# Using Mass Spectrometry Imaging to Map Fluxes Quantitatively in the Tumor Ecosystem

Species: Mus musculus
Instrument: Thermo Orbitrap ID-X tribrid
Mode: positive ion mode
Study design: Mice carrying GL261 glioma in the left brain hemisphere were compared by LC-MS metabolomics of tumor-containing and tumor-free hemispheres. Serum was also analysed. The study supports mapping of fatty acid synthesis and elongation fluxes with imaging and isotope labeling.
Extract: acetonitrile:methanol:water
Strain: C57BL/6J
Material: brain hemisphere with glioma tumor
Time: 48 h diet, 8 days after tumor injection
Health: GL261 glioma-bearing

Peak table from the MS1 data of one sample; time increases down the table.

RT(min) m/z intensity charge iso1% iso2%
13.30 656.802 3.0e3 - - -
13.30 222.939 2.7e3 - - -
13.30 128.964 2.7e3 - - -
13.30 308.886 2.6e3 - - -
13.30 685.829 2.4e3 - - -
13.30 162.929 2.3e3 - - -
13.30 253.923 2.3e3 - - -
13.30 364.871 2.3e3 - - -
13.30 713.783 2.2e3 - - -
13.30 186.912 2.0e3 - - -
13.33 146.980 4.0e4 - - -
13.33 280.914 9.0e3 - - -
13.33 184.919 8.9e3 - - -
13.33 684.811 6.1e3 - - -
13.33 302.896 6.0e3 - - -
13.33 665.821 5.7e3 - - -
13.33 286.876 5.5e3 - - -
13.33 83.060 5.5e3 - - -
13.33 224.906 5.1e3 - - -
13.33 126.055 4.8e3 - - -
13.33 268.893 4.4e3 - - -
13.33 84.081 2.3e3 - - -
13.33 804.758 2.2e3 - - -
13.36 84.911 9.0e3 - - -
13.36 158.154 6.1e3 - - -
13.36 104.037 5.0e3 - - -
13.36 113.107 4.8e3 - - -
13.39 144.926 3.3e4 - - -
13.39 146.925 9.2e3 - - -
13.39 139.123 6.4e3 - - -
13.39 86.909 5.9e3 - - -
13.39 78.955 5.4e3 - - -
13.39 86.060 5.1e3 - - -
13.39 145.985 4.6e3 - - -
13.39 99.055 4.1e3 - - -
13.42 356.856 4.2e4 - - -
13.42 396.849 2.3e4 - - -
13.42 462.820 1.2e4 - - -
13.42 342.847 9.8e3 - - -
13.42 440.839 8.6e3 - - -
13.42 524.821 6.7e3 - - -
13.42 100.076 6.7e3 - - -
13.42 252.890 5.4e3 - - -
13.42 292.882 5.4e3 - - -
13.42 418.857 4.6e3 - - -
13.42 502.813 3.7e3 - - -
13.42 670.803 3.6e3 - - -
13.42 608.804 3.5e3 - - -
13.42 99.066 3.3e3 - - -
13.46 184.920 4.6e4 - - -
13.46 280.873 3.4e4 - - -
13.46 372.830 3.1e4 - - -
13.46 302.855 2.5e4 - - -
13.46 146.926 2.4e4 - - -
13.46 84.911 2.2e4 - - -
13.46 200.893 1.5e4 - - -
13.46 250.888 9.5e3 - - -
13.46 131.118 7.9e3 - - -
13.46 224.912 7.6e3 - - -
13.46 103.075 6.0e3 - - -
13.46 334.874 5.8e3 - - -
13.46 89.060 4.8e3 - - -
13.46 199.180 4.4e3 - - -
13.46 151.061 4.3e3 - - -
13.46 125.071 4.1e3 - - -
13.46 84.044 3.8e3 - - -
13.46 554.802 3.5e3 - - -
13.46 151.096 2.8e3 - - -
13.46 129.066 2.2e3 - - -
13.46 203.183 2.1e3 - - -
13.49 146.980 5.5e4 - - -
13.49 236.909 4.5e4 - - -
13.49 306.858 4.4e4 - - -
13.49 258.891 3.6e4 - - -
13.49 322.832 3.3e4 - - -
13.49 296.847 2.8e4 - - -
13.49 81.045 2.1e4 - - -
13.49 318.829 2.0e4 - - -
13.49 388.804 1.8e4 - - -
13.49 98.984 1.0e4 - - -
13.49 121.086 9.9e3 - - -
13.49 268.864 8.0e3 - - -
13.49 104.071 7.1e3 - - -
13.49 87.044 6.1e3 - - -
13.49 95.060 6.1e3 - - -
13.49 177.975 5.3e3 - - -
13.49 113.071 4.9e3 - - -
13.49 75.100 4.3e3 - - -
13.49 100.112 4.2e3 - - -
13.49 146.165 4.0e3 - - -
13.49 296.888 3.8e3 - - -
13.49 116.143 3.7e3 - - -
13.49 298.845 3.6e3 - - -
13.49 235.913 3.4e3 - - -
13.49 434.855 3.2e3 - - -
13.49 238.907 3.2e3 - - -
13.49 91.054 3.1e3 - - -
13.49 252.049 3.0e3 - - -
13.49 162.009 2.9e3 - - -
13.49 124.039 2.7e3 - - -
13.49 129.102 2.0e3 - - -
13.52 282.840 5.6e4 - - -
13.52 178.872 4.8e4 - - -
13.52 158.961 3.5e4 - - -
13.52 94.929 2.2e4 - - -
13.52 334.803 1.5e4 - - -
13.52 284.838 1.1e4 - - -
13.52 404.778 1.1e4 - - -
13.52 390.770 7.3e3 - - -
13.52 374.795 7.2e3 - - -
13.52 382.796 6.3e3 - - -
13.52 504.734 4.8e3 - - -
13.52 202.892 4.6e3 - - -
13.52 111.055 4.3e3 - - -
13.52 336.801 3.7e3 - - -
13.52 206.154 3.5e3 - - -
13.52 86.096 3.4e3 - - -
13.52 154.123 2.9e3 - - -
13.52 144.066 2.9e3 - - -
13.52 98.060 2.3e3 - - -
13.52 510.766 2.1e3 - - -
13.55 274.865 3.9e4 - - -
13.55 338.806 2.4e4 - - -
13.55 130.159 1.4e4 - - -
13.55 122.095 1.0e4 - - -
13.55 420.752 8.1e3 - - -
13.55 340.804 7.4e3 - - -
13.55 103.956 6.2e3 - - -
13.55 218.866 5.9e3 - - -
13.55 482.752 5.1e3 - - -
13.55 276.863 4.7e3 - - -
13.55 105.954 3.6e3 - - -
13.55 596.716 2.8e3 - - -
13.55 156.077 2.3e3 - - -
13.55 139.050 2.3e3 - - -
13.55 101.071 2.0e3 - - -
13.59 298.813 5.7e4 - - -
13.59 121.966 3.2e4 - - -
13.59 216.868 3.0e4 - - -
13.59 312.821 2.7e4 - - -
13.59 300.812 1.4e4 - - -
13.59 356.778 1.0e4 - - -
13.59 80.049 9.2e3 - - -
13.59 176.871 8.9e3 - - -
13.59 131.118 8.3e3 - - -
13.59 162.898 7.2e3 - - -
13.59 252.878 7.0e3 - - -
13.59 88.076 5.6e3 - - -
13.59 113.071 5.0e3 - - -
13.59 352.775 4.9e3 - - -
13.59 536.682 4.4e3 - - -
13.59 290.833 4.4e3 - - -
13.59 188.070 4.3e3 - - -
13.59 147.113 3.8e3 - - -
13.59 582.709 3.4e3 - - -
13.59 520.708 3.4e3 - - -
13.59 612.690 3.2e3 - - -
13.59 161.905 2.7e3 - - -
13.59 600.681 2.2e3 - - -
13.59 302.810 2.1e3 - - -
13.59 194.877 2.1e3 - - -
13.62 94.929 5.4e4 - - -
13.62 250.051 4.5e4 1 9 -
13.62 354.780 2.7e4 - - -
13.62 232.842 2.4e4 - - -
13.62 316.786 2.4e4 - - -
13.62 254.881 1.5e4 - - -
13.62 414.744 1.2e4 - - -
13.62 292.837 1.1e4 - - -
13.62 436.726 9.9e3 - - -
13.62 180.872 9.8e3 - - -
13.62 398.770 7.9e3 - - -
13.62 452.700 7.0e3 - - -
13.62 498.726 7.0e3 - - -
13.62 450.733 5.5e3 - - -
13.62 312.862 5.1e3 - - -
13.62 660.683 4.7e3 - - -
13.62 99.055 4.5e3 - - -
13.62 84.044 4.3e3 - - -
13.62 130.966 4.2e3 - - -
13.62 438.724 4.2e3 - - -
13.62 560.727 4.2e3 - - -
13.62 400.768 4.1e3 - - -
13.62 243.981 4.0e3 - - -
13.62 233.915 3.8e3 - - -
13.62 476.744 3.8e3 - - -
13.62 598.683 3.7e3 - - -
13.62 234.872 3.4e3 - - -
13.62 500.724 3.1e3 - - -
13.62 146.165 3.0e3 - - -
13.62 318.784 3.0e3 - - -
13.62 350.818 2.9e3 - - -
13.62 614.656 2.8e3 - - -
13.62 760.639 2.4e3 - - -
13.62 552.656 2.4e3 - - -
13.62 638.701 2.3e3 - - -
13.62 492.692 2.2e3 - - -
13.62 424.715 2.0e3 - - -
13.65 328.795 3.6e4 - - -
13.65 96.928 3.4e4 - - -
13.65 370.754 2.6e4 - - -
13.65 74.096 2.3e4 - - -
13.65 176.872 2.3e4 - - -
13.65 366.751 1.7e4 - - -
13.65 372.752 1.1e4 - - -
13.65 330.793 1.0e4 - - -
13.65 229.047 8.4e3 - - -
13.65 234.840 7.5e3 - - -
13.65 72.081 7.3e3 - - -
13.65 466.707 7.2e3 - - -
13.65 514.700 7.2e3 - - -
13.65 368.749 6.0e3 - - -
13.65 96.927 5.8e3 - - -
13.65 422.717 5.4e3 - - -
13.65 576.701 4.7e3 - - -
13.65 650.646 4.5e3 - - -
13.65 416.742 4.4e3 - - -
13.65 125.071 3.8e3 - - -
13.65 516.698 3.4e3 - - -
13.65 93.045 3.3e3 - - -
13.65 676.657 2.6e3 - - -
13.65 178.879 2.5e3 - - -
13.65 332.790 2.5e3 - - -
13.65 315.084 2.5e3 - - -
13.65 666.620 2.3e3 - - -
13.65 488.689 2.1e3 - - -
13.65 354.773 2.1e3 - - -
13.69 103.956 7.2e3 - - -
13.69 86.060 6.9e3 - - -
13.69 199.180 4.1e3 - - -
13.69 566.663 3.8e3 - - -
13.69 105.070 3.1e3 - - -
13.69 468.705 3.0e3 - - -
13.69 111.092 2.9e3 - - -
13.69 273.922 2.4e3 - - -
13.69 179.035 2.1e3 - - -
13.69 554.654 2.0e3 - - -
13.72 406.743 7.2e3 - - -
13.72 315.933 5.7e3 - - -
13.72 89.060 5.6e3 - - -
13.72 277.095 4.7e3 - - -
13.72 428.751 4.6e3 - - -
13.72 408.741 3.6e3 - - -
13.75 74.096 2.4e4 - - -
13.75 350.777 1.8e4 - - -
13.75 92.036 1.5e4 - - -
13.75 504.759 7.9e3 - - -
13.75 542.715 5.9e3 - - -
13.75 103.075 4.7e3 - - -
13.75 112.051 4.6e3 - - -
13.75 123.080 4.1e3 - - -
13.75 125.107 3.0e3 - - -
13.75 468.801 2.6e3 - - -
13.75 506.757 2.6e3 - - -
13.75 388.761 2.1e3 - - -
13.75 544.713 2.0e3 - - -
13.79 466.803 1.3e4 - - -
13.79 158.154 6.6e3 - - -
13.79 526.741 6.4e3 - - -
13.79 80.049 6.2e3 - - -
13.79 314.819 5.4e3 - - -
13.79 564.696 3.8e3 - - -
13.79 277.971 3.6e3 - - -
13.79 350.806 3.3e3 - - -
13.79 412.777 2.3e3 - - -
13.79 312.815 2.2e3 - - -
13.79 200.128 2.2e3 - - -
13.82 212.092 3.0e4 - - -
13.82 488.785 1.1e4 - - -
13.82 157.028 4.5e3 - - -
13.82 97.991 3.1e3 - - -
13.82 86.096 3.1e3 - - -
13.82 274.860 3.0e3 - - -
13.82 130.050 2.9e3 - - -
13.82 91.054 2.9e3 - - -
13.82 146.081 2.5e3 - - -
13.85 428.847 1.9e4 - - -
13.85 450.829 1.7e4 - - -
13.85 296.847 1.7e4 - - -
13.85 472.811 1.0e4 - - -
13.85 114.091 7.8e3 - - -
13.85 510.767 6.5e3 - - -
13.85 312.850 6.1e3 - - -
13.85 494.793 4.5e3 - - -
13.85 318.829 4.2e3 - - -
13.85 96.044 4.2e3 - - -
13.85 116.002 4.1e3 - - -
13.85 214.924 3.6e3 - - -
13.85 492.785 3.3e3 - - -
13.85 144.066 3.3e3 - - -
13.85 452.805 3.2e3 - - -
13.85 105.055 3.0e3 - - -
13.85 111.092 3.0e3 - - -
13.85 147.113 2.8e3 - - -
13.85 74.060 2.7e3 - - -
13.85 470.803 2.6e3 - - -
13.88 146.980 4.8e4 - - -
13.88 214.927 3.6e4 - - -
13.88 138.091 1.5e4 - - -
13.88 626.793 8.0e3 - - -
13.88 83.060 7.8e3 - - -
13.88 121.086 7.7e3 - - -
13.88 274.894 7.5e3 - - -
13.88 414.849 6.8e3 - - -
13.88 100.076 5.6e3 - - -
13.88 84.044 5.3e3 - - -
13.88 179.061 5.2e3 - - -
13.88 604.811 5.1e3 - - -
13.88 112.050 4.9e3 - - -
13.88 648.775 4.4e3 - - -
13.88 116.071 4.3e3 - - -
13.88 132.102 4.0e3 - - -
13.88 109.076 3.7e3 - - -
13.88 476.811 3.5e3 - - -
13.88 220.931 2.7e3 - - -
13.88 302.855 2.7e3 - - -
13.88 318.858 2.5e3 - - -
13.88 126.091 2.3e3 - - -
13.88 314.886 2.2e3 - - -
13.88 150.077 2.0e3 - - -
13.88 156.102 2.0e3 - - -
13.92 212.092 4.8e4 - - -
13.92 173.477 4.5e4 - - -
13.92 412.873 3.4e4 - - -
13.92 259.966 2.6e4 - - -
13.92 434.855 2.3e4 - - -
13.92 258.891 2.0e4 - - -
13.92 123.964 1.5e4 - - -
13.92 588.837 1.5e4 - - -
13.92 456.837 1.5e4 - - -
13.92 610.819 1.4e4 - - -
13.92 390.891 1.3e4 - - -
13.92 128.953 1.1e4 - - -
13.92 280.873 9.8e3 - - -
13.92 86.060 8.1e3 - - -
13.92 436.831 7.9e3 - - -
13.92 454.829 7.9e3 - - -
13.92 296.876 7.5e3 - - -
13.92 742.818 7.4e3 - - -
13.92 292.904 7.3e3 - - -
13.92 632.801 6.9e3 - - -
13.92 764.800 6.2e3 - - -
13.92 105.045 6.2e3 - - -
13.92 126.055 6.2e3 - - -
13.92 275.988 6.0e3 - - -
13.92 170.118 6.0e3 - - -
13.92 216.925 6.0e3 - - -
13.92 111.055 5.8e3 - - -
13.92 308.091 5.8e3 - - -
13.92 566.855 5.7e3 - - -
13.92 612.782 5.7e3 - - -
13.92 634.777 5.5e3 - - -
13.92 152.082 5.5e3 - - -
13.92 128.071 5.5e3 - - -
13.92 123.040 5.5e3 - - -
13.92 239.149 5.3e3 - - -
13.92 173.081 5.2e3 - - -
13.92 97.991 5.2e3 - - -
13.92 93.040 5.2e3 - - -
13.92 590.800 4.8e3 - - -
13.92 98.060 4.8e3 - - -
13.92 145.986 4.6e3 - - -
13.92 194.117 4.5e3 - - -
13.92 456.909 4.5e3 - - -
13.92 786.782 4.5e3 - - -
13.92 96.081 4.4e3 - - -
13.92 432.847 4.3e3 - - -
13.92 130.086 4.3e3 - - -
13.92 612.795 4.1e3 - - -
13.92 105.055 3.8e3 - - -
13.92 137.071 3.8e3 - - -
13.92 137.046 3.8e3 - - -
13.92 124.059 3.7e3 - - -
13.92 110.071 3.7e3 - - -
13.92 164.067 3.7e3 - - -
13.92 198.124 3.5e3 - - -
13.92 152.057 3.5e3 - - -
13.95 122.097 4.0e4 - - -
13.95 352.928 1.3e4 - - -
13.95 277.972 7.6e3 - - -
13.95 352.925 3.9e3 - - -
13.99 234.077 5.1e3 - - -
13.99 110.060 3.1e3 - - -
13.99 462.845 2.7e3 - - -
13.99 634.764 2.5e3 - - -
13.99 69.033 2.3e3 - - -
13.99 195.088 2.3e3 - - -
14.02 128.954 1.0e4 - - -
14.02 95.060 5.8e3 - - -
14.02 83.060 5.5e3 - - -
14.02 141.051 4.6e3 - - -
14.02 134.012 4.1e3 - - -
14.02 139.123 4.0e3 - - -
14.02 86.096 3.6e3 - - -
14.02 151.061 3.1e3 - - -
14.02 75.100 3.0e3 - - -
14.05 198.950 2.5e4 - - -
14.05 236.950 1.9e4 - - -
14.05 112.051 8.4e3 - - -
14.05 99.055 5.4e3 - - -
